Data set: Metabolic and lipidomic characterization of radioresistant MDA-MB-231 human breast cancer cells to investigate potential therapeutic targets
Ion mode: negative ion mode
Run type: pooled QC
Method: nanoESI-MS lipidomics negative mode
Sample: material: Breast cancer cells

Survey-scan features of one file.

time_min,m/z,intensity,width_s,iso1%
0.47,788.6,1.2e4,2,43
0.48,564.8,1.5e4,7,-
0.48,608.5,7.7e3,15,-
0.48,562.4,1.1e4,3,-
0.48,566.2,8.8e3,7,-
0.49,584.4,1.3e4,5,-
0.49,564.5,1.0e4,2,-
0.49,536.2,7.7e3,8,-
0.49,787.8,7.4e3,2,-
0.49,594.2,1.3e4,5,-
0.49,887.6,7.5e3,4,46
0.50,585.0,1.6e4,13,-
0.50,559.2,7.3e3,7,-
0.50,564.1,1.4e4,6,-
0.50,586.7,9.2e3,10,-
0.50,561.2,8.3e3,15,-
0.50,788.4,1.2e4,7,48
0.50,536.6,1.2e4,1,-
0.50,585.4,9.1e3,1,-
0.50,558.8,7.8e3,18,-
0.51,885.6,1.1e4,14,61
0.51,562.0,1.0e4,6,-
0.52,534.5,9.0e3,1,-
0.52,759.8,8.0e3,2,-
0.52,586.1,9.4e3,11,-
0.53,565.0,1.4e4,10,-
0.53,760.1,9.7e3,12,-
0.53,582.8,7.3e3,23,-
0.53,788.4,1.3e4,4,-
0.53,608.7,7.9e3,19,-
0.53,586.6,1.0e4,19,-
0.54,564.0,1.3e4,8,-
0.54,563.3,1.9e4,1,-
0.54,561.1,8.8e3,7,-
0.54,566.1,8.4e3,9,-
0.54,887.7,7.3e3,3,-
0.54,786.4,1.5e4,6,-
0.54,759.6,7.3e3,6,-
0.55,534.7,8.6e3,1,-
0.55,584.9,1.7e4,5,-
0.55,562.1,1.0e4,6,-
0.55,608.7,7.6e3,2,-
0.55,808.0,8.4e3,17,-
0.56,537.3,1.3e4,2,48
0.56,587.2,8.9e3,2,-
0.56,536.1,8.8e3,8,-
0.56,584.4,1.1e4,2,-
0.56,563.6,1.3e4,1,-
0.56,561.5,7.3e3,1,-
0.57,594.2,1.2e4,10,-
0.57,788.6,1.0e4,1,-
0.57,564.3,1.2e4,5,-
0.57,534.7,8.2e3,1,-
0.58,563.0,2.0e4,7,-
0.58,562.2,1.6e4,11,-
0.58,566.1,8.8e3,8,-
0.58,610.4,8.1e3,29,-
0.58,594.3,1.1e4,2,-
0.59,786.0,1.6e4,15,-
0.59,583.0,7.6e3,8,-
0.59,885.7,1.1e4,3,-
0.59,786.8,1.0e4,4,-
0.59,761.0,7.7e3,15,-
0.60,537.0,1.7e4,11,-
0.60,565.2,1.3e4,6,-
0.60,564.6,9.5e3,1,-
0.61,584.5,1.2e4,1,-
0.61,788.2,1.3e4,6,-
0.61,584.9,1.6e4,8,56
0.61,536.2,8.7e3,4,-
0.61,561.1,8.5e3,15,-
0.61,536.6,9.4e3,1,-
0.61,747.6,7.8e3,7,-
0.62,587.2,9.0e3,3,-
0.62,807.5,8.0e3,5,-
0.62,535.9,8.2e3,17,-
0.63,885.6,1.1e4,1,-
0.63,789.3,7.8e3,12,-
0.63,585.0,1.5e4,1,-
0.63,562.3,1.2e4,5,-
0.64,788.5,1.3e4,1,-
0.64,760.0,9.6e3,12,-
0.64,886.6,7.3e3,5,-
0.65,562.7,1.6e4,1,-
0.65,564.0,1.3e4,3,-
0.65,559.4,7.4e3,2,-
0.65,885.5,1.0e4,4,-
0.65,788.4,1.4e4,6,-
0.65,564.4,1.2e4,2,-
0.65,787.1,1.2e4,17,-
0.65,586.7,9.8e3,3,-
0.65,747.6,7.8e3,5,-
0.66,564.8,1.3e4,4,-
0.66,566.1,1.0e4,8,-
0.66,807.8,9.0e3,1,-
0.66,563.1,2.5e4,6,-
0.66,788.2,1.1e4,2,-
0.67,536.0,8.3e3,9,-
0.67,610.1,7.4e3,5,-
0.68,564.0,1.4e4,13,-
0.68,535.2,1.1e4,11,-
0.68,808.1,7.9e3,14,-
0.68,537.0,1.5e4,6,-
0.68,787.0,1.4e4,10,-
0.68,594.2,1.2e4,4,-
0.68,612.2,7.6e3,1,-
0.68,785.5,1.1e4,4,-
0.68,611.0,8.0e3,12,-
0.69,584.6,1.4e4,1,-
0.69,562.3,1.1e4,4,-
0.69,587.1,1.1e4,9,-
0.70,563.8,1.2e4,6,-
0.70,564.3,1.2e4,3,-
0.70,785.7,1.2e4,1,-
0.70,760.6,8.7e3,6,-
0.70,585.2,1.5e4,2,-
0.70,788.9,8.8e3,1,-
0.70,608.2,8.0e3,9,-
0.70,608.9,8.0e3,11,-
0.71,565.2,1.2e4,1,-
0.71,584.2,1.1e4,9,-
0.71,611.0,8.0e3,6,-
0.71,785.9,1.5e4,12,68
0.71,537.1,1.5e4,6,-
0.72,594.2,1.3e4,4,-
0.72,562.2,1.3e4,8,-
0.72,535.0,1.2e4,8,-
0.72,564.6,1.5e4,18,-
0.72,887.6,7.4e3,7,-
0.72,568.2,7.4e3,4,-
0.72,584.5,1.6e4,7,-
0.72,610.1,7.9e3,9,-
0.73,759.7,7.5e3,4,-
0.73,582.9,7.5e3,10,-
0.73,587.7,7.4e3,17,-
0.73,563.3,1.7e4,1,-
0.74,561.0,8.9e3,5,-
0.74,785.9,1.3e4,1,-
0.75,563.0,2.0e4,7,-
0.75,586.8,9.6e3,3,-
0.75,788.5,1.3e4,4,-
0.75,565.0,1.2e4,4,-
0.75,587.1,1.0e4,2,-
0.75,584.9,1.6e4,17,-
0.75,594.2,1.1e4,3,-
0.75,566.1,9.1e3,13,-
0.76,560.9,9.5e3,3,-
0.76,562.1,8.6e3,1,-
0.76,584.0,8.1e3,4,-
0.76,585.9,1.0e4,12,-
0.76,788.0,1.0e4,4,-
0.76,536.1,8.2e3,7,-
0.77,586.6,9.2e3,4,-
0.77,747.6,8.3e3,7,-
0.78,594.2,1.2e4,6,55
0.78,561.7,8.6e3,6,-
0.78,586.8,1.1e4,11,-
0.78,566.3,8.4e3,1,-
0.78,537.0,1.4e4,5,-
0.79,760.2,9.5e3,13,-
0.79,582.7,7.8e3,11,-
0.79,586.0,8.1e3,2,-
0.79,565.0,1.3e4,10,-
0.79,785.3,1.1e4,3,-
0.79,586.5,8.6e3,9,-
0.80,562.8,1.6e4,1,-
0.80,788.3,1.2e4,10,-
0.80,885.6,1.0e4,9,48
0.80,536.6,9.3e3,2,-
0.80,786.2,1.7e4,19,-
0.80,534.6,7.8e3,1,-
0.80,563.1,1.9e4,6,-
0.81,561.2,7.8e3,6,-
0.81,563.7,1.1e4,1,-
0.81,887.6,7.4e3,8,44
0.81,760.3,1.1e4,15,-
0.82,562.5,1.4e4,1,-
0.82,785.8,1.5e4,7,-
0.82,535.1,1.1e4,9,-
0.82,587.1,9.5e3,3,-
0.83,608.8,7.5e3,15,-
0.83,785.2,7.9e3,6,-
0.83,585.2,1.4e4,1,-
0.83,536.0,7.9e3,8,-
0.84,565.2,1.3e4,6,-
0.84,559.0,7.7e3,9,-
0.84,560.9,8.9e3,8,-
0.84,558.8,7.4e3,2,-
0.84,585.0,1.6e4,8,-
0.84,788.2,1.2e4,1,-
0.85,615.9,7.8e3,10,-
0.85,564.6,1.2e4,2,-
0.85,537.0,1.5e4,8,38
0.85,594.1,1.1e4,4,-
0.85,807.9,7.7e3,22,-
0.86,786.1,1.5e4,15,-
0.86,788.3,1.4e4,12,-
0.86,536.7,1.1e4,1,-
0.86,535.4,1.0e4,4,-
0.87,535.1,1.4e4,7,-
